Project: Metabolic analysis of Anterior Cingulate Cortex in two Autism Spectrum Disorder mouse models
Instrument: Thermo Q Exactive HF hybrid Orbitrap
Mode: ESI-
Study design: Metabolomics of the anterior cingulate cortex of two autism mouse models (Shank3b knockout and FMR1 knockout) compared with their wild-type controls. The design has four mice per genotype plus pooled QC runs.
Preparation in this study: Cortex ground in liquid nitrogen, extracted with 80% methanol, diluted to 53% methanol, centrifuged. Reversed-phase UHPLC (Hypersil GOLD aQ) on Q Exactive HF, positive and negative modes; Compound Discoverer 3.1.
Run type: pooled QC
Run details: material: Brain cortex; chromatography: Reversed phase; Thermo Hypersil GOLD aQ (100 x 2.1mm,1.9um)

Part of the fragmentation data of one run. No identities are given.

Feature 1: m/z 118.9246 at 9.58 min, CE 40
99.9259 (26), 101.9242 (64), 118.9246 (999)

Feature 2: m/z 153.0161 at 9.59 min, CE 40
129.9062 (63), 133.0096 (999), 153.0161 (194)

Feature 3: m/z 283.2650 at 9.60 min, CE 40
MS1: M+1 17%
283.1917 (8), 283.2067 (6), 283.2649 (999), 283.3425 (9), 283.3549 (8)

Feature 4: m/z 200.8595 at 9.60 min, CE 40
59.0140 (66), 99.9261 (999), 99.9472 (12), 100.9263 (36), 200.8597 (694)

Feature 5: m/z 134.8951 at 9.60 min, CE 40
99.9262 (56), 134.8950 (999)

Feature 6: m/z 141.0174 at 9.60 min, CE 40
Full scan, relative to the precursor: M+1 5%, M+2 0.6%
59.0140 (999), 76.9127 (81), 80.8940 (73), 101.1203 (93)

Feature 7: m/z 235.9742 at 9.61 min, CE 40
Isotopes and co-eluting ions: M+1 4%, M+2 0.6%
59.0140 (999), 60.0175 (16), 191.9845 (83), 208.9511 (30), 235.9740 (47)

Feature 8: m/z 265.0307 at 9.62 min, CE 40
74.8830 (232), 133.0093 (999), 142.9252 (844), 220.9035 (199), 221.0231 (234), 265.0322 (285)

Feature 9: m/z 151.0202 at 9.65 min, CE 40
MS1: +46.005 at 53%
118.8998 (276), 131.0143 (999), 132.0127 (345), 136.0167 (585)

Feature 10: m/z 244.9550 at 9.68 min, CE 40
72.8918 (29), 86.8853 (35), 142.9253 (999), 143.9257 (76), 244.9554 (438)

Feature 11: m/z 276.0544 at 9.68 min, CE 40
129.8985 (262), 130.0176 (602), 131.0142 (999), 144.0335 (329), 145.0297 (346), 226.0046 (257), 276.0551 (754)

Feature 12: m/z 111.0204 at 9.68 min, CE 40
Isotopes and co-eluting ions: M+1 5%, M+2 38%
111.0088 (513), 111.0205 (999)

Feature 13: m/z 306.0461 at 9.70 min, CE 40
174.0254 (999), 175.0207 (809), 195.9794 (420), 224.0770 (400), 288.0369 (907), 299.9797 (438)

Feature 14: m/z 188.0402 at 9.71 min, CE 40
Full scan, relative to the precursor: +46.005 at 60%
99.9260 (305), 111.0887 (154), 143.9332 (999)

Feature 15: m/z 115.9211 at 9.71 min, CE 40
99.9260 (409), 100.9263 (11), 115.9210 (999)

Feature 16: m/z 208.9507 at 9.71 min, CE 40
59.0139 (141), 73.0721 (173), 96.9568 (129), 107.9269 (166), 122.9174 (151), 178.9110 (999), 183.8017 (145), 208.9503 (344)

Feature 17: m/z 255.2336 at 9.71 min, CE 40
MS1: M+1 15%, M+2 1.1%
255.1496 (7), 255.2336 (999), 255.2985 (13)

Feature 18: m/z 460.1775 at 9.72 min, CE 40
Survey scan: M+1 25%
89.0610 (399), 116.8421 (331), 143.0464 (999), 306.0768 (919), 422.1649 (505)

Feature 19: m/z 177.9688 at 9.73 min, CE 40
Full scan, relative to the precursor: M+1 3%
59.0140 (999), 59.9307 (19), 69.0060 (19), 74.0185 (17), 90.9239 (28), 91.9313 (27), 101.1390 (21)

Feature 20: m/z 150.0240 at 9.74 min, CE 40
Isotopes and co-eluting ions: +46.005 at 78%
50.9159 (187), 60.0200 (138), 64.9976 (182), 130.0180 (999), 131.0154 (349)

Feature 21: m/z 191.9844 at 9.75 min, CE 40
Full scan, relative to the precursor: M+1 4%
51.7448 (23), 59.0140 (999), 59.1021 (26), 65.2779 (23), 85.2212 (28), 90.9237 (34), 107.9266 (64), 189.6619 (26)

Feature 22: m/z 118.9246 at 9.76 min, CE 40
69.9240 (7), 99.9259 (19), 101.9242 (69), 101.9302 (9), 118.9247 (999)

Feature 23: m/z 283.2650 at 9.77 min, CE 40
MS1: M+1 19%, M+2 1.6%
283.1731 (8), 283.1874 (6), 283.2649 (999), 283.3220 (6), 283.3382 (9)

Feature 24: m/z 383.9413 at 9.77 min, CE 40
59.0139 (999), 113.0796 (382), 235.9743 (731), 263.0355 (335), 375.3597 (336)

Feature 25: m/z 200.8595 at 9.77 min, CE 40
59.0140 (60), 99.9261 (999), 100.9264 (29), 200.8596 (693)

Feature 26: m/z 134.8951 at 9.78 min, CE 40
99.9260 (57), 117.9194 (7), 134.8950 (999)

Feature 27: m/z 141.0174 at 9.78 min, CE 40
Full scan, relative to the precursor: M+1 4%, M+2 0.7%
59.0141 (999), 129.9051 (101)

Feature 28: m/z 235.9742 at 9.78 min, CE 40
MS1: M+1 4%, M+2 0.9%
59.0140 (999), 60.0174 (17), 191.9844 (76), 208.9510 (28), 235.9740 (48)

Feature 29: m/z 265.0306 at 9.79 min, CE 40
131.0140 (322), 133.0097 (999), 142.9254 (781), 149.1322 (143), 220.9034 (167), 221.0242 (313), 265.0316 (217)

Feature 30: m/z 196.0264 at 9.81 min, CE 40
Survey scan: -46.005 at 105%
70.0127 (680), 73.0727 (736), 129.9062 (638), 132.0122 (643), 176.0190 (999), 177.8956 (671)

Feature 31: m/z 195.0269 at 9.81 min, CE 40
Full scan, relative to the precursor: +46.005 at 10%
101.1284 (131), 131.0145 (307), 176.8952 (999)

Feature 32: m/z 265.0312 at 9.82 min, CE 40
131.0140 (198), 133.0092 (999), 138.9326 (198), 142.9254 (895), 220.9023 (232), 221.0235 (197), 232.8580 (182)

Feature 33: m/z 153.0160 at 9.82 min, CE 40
133.0097 (999), 153.0166 (194)

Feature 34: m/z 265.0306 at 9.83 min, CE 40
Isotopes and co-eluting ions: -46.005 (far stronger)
68.0149 (158), 98.9804 (156), 129.9066 (152), 133.0098 (999), 142.9252 (791), 220.9028 (164)

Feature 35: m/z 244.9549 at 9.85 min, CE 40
142.9253 (999), 143.9258 (75), 200.8518 (31), 214.1326 (28), 244.9553 (497)

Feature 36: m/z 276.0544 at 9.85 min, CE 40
130.0180 (844), 131.0144 (999), 135.9460 (186), 144.0329 (235), 145.0301 (286), 232.0487 (355), 276.0561 (453)

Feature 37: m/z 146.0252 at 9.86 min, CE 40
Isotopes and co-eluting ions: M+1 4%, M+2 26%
61.5264 (66), 72.4768 (74), 80.9718 (90), 146.0251 (999)

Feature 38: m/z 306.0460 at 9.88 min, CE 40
79.9118 (323), 104.9316 (331), 131.0136 (406), 174.0243 (949), 175.0208 (999), 288.0332 (923), 304.2369 (392)

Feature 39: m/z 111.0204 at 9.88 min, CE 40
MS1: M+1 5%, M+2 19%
64.4982 (519), 71.9571 (471), 77.6639 (384), 78.4681 (451), 86.4186 (400), 95.5203 (417), 111.0199 (999)

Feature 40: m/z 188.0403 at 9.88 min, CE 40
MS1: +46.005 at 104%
54.0749 (128), 99.9261 (431), 115.9213 (181), 143.9328 (999), 158.0251 (139)

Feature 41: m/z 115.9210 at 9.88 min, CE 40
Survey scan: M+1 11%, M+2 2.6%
99.9261 (380), 100.9263 (11), 115.9210 (999)

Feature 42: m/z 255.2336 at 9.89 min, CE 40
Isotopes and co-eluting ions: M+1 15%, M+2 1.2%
255.1486 (7), 255.2336 (999), 255.2993 (13)

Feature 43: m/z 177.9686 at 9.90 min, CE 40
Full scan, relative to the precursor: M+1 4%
59.0140 (999), 90.9233 (52), 91.9213 (25), 151.9527 (25), 177.9684 (39)

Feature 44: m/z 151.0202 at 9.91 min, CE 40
50.9980 (90), 108.0218 (116), 118.8997 (185), 131.0140 (999), 132.0132 (350), 136.0174 (489)

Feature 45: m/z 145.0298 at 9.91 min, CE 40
63.0690 (477), 126.9307 (999), 145.0308 (503)

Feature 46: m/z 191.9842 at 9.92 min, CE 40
59.0140 (999), 64.3796 (25), 65.7458 (23), 107.9267 (56), 166.7976 (26)

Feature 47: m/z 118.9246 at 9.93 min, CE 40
99.9262 (16), 101.9243 (57), 101.9307 (10), 118.9246 (999)

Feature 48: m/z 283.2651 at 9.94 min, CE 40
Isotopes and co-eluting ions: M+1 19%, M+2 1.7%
283.1903 (6), 283.2064 (6), 283.2649 (999), 283.3423 (10)

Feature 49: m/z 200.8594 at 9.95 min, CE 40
59.0140 (51), 99.9261 (999), 100.9261 (35), 200.8597 (656)

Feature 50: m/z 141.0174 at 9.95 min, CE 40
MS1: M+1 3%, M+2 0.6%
59.0140 (999), 82.8942 (110)

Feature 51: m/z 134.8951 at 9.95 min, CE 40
99.9260 (52), 117.9190 (8), 134.8950 (999)

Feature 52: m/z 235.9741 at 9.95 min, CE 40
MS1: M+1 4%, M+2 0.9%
59.0140 (999), 60.0174 (17), 191.9845 (78), 208.9509 (26), 235.9741 (53)

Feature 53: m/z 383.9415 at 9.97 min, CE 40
59.0141 (999), 82.0275 (217), 100.1351 (233), 101.1322 (230), 235.9739 (450), 302.2873 (308), 331.7250 (250)

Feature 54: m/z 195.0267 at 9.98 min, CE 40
131.0150 (350), 132.0135 (251), 176.8955 (999)

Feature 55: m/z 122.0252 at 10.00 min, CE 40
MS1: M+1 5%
66.0352 (345), 94.0302 (999), 122.0254 (742)

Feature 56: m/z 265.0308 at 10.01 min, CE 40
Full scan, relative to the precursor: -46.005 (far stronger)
120.8777 (126), 131.0142 (292), 133.0098 (999), 142.9255 (571), 153.9914 (121), 217.8572 (138), 220.9028 (211), 221.0253 (262), 265.0295 (257)

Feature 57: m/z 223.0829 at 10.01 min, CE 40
78.1122 (999), 88.3133 (848)

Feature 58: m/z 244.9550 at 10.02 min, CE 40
55.9312 (25), 142.9254 (999), 143.9254 (84), 244.9553 (504)

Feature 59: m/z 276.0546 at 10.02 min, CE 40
120.0581 (204), 127.0785 (220), 129.9057 (335), 130.0175 (719), 131.0137 (999), 142.9253 (238), 144.0327 (462), 145.0297 (506), 232.0467 (249), 258.0424 (260), 264.3183 (215), 276.0550 (383)

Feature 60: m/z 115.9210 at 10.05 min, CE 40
99.9261 (386), 99.9463 (6), 100.9262 (12), 115.9210 (999)

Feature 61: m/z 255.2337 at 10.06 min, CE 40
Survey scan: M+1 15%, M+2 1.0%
255.1672 (10), 255.2336 (999), 255.2834 (9)

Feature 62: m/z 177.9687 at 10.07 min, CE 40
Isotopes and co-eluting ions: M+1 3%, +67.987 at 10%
59.0140 (999), 90.9239 (44), 125.8647 (24), 127.8439 (25)

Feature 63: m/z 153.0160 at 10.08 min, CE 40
52.3199 (70), 74.8617 (60), 133.0096 (999), 153.0163 (275)
